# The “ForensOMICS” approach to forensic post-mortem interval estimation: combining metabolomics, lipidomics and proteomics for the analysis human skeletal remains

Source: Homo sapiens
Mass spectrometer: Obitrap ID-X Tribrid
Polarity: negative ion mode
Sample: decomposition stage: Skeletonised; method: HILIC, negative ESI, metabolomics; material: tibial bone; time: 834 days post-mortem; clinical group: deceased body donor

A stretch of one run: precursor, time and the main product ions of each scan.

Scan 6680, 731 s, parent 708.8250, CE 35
174.9563/999; 164.9272/610; 662.2046/424; 529.9444/408; 368.8894/400; 209.8626/382; 136.1385/360; 302.9448/351; 244.1977/344; 293.7841/332

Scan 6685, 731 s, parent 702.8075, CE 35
164.9273/999; 304.9131/941; 174.9561/931; 330.8008/741; 180.8423/678; 448.3269/598; 91.0850/594; 535.9460/571

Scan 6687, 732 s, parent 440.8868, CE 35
174.9552/999; 304.9126/849; 146.9604/385; 376.6535/50; 427.7440/47; 190.0690/46; 232.9458/43; 304.1179/42; 325.7653/41; 258.9469/40; 232.9065/40; 251.0526/39; 255.9728/39; 163.8787/39

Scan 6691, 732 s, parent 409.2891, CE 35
248.2929/999; 258.8634/920; 360.1966/736; 125.0365/734; 91.1156/647; 192.8716/646

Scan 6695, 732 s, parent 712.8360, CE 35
304.9147/999; 174.9563/821; 372.9018/347; 440.8895/253; 707.5992/155; 376.7355/146; 160.8900/128; 240.9461/124

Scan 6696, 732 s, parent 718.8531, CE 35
174.9563/999; 242.9430/465; 378.9178/394; 542.3010/277; 233.7529/256; 310.9308/255; 334.8898/246; 89.1263/242; 441.7248/239; 488.0635/235; 234.2514/220; 244.0016/216; 230.9546/211

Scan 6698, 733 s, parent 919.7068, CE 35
742.6073/999; 874.7034/497; 741.6052/198; 610.5092/23; 760.6154/21; 742.5276/14; 628.5214/14; 292.8020/12; 382.9284/11; 259.8805/11; 199.8547/10

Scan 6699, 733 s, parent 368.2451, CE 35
296.0959/999; 324.0919/905; 224.0756/820; 71.0456/552; 88.8708/454; 242.0694/440; 91.8877/427

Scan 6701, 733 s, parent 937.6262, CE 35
892.6227/999; 760.5265/168; 589.1815/101; 223.9943/86; 195.1933/73; 180.0980/66; 104.9607/56

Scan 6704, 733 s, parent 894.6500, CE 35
386.2884/999; 838.9232/944; 867.7086/920; 281.2072/881; 117.1403/703; 95.0984/555

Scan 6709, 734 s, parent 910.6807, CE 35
684.4785/999; 724.8110/959; 198.9150/939; 310.0478/840; 145.9220/821; 140.8477/751; 129.0855/702; 94.0317/462

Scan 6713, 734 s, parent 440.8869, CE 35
304.9126/999; 174.9552/937; 146.9604/409; 372.9000/55; 99.0458/55; 179.7896/50; 263.7693/50; 337.9660/45; 132.1612/44; 131.8262/43; 346.9661/43; 87.9676/43; 151.9537/41
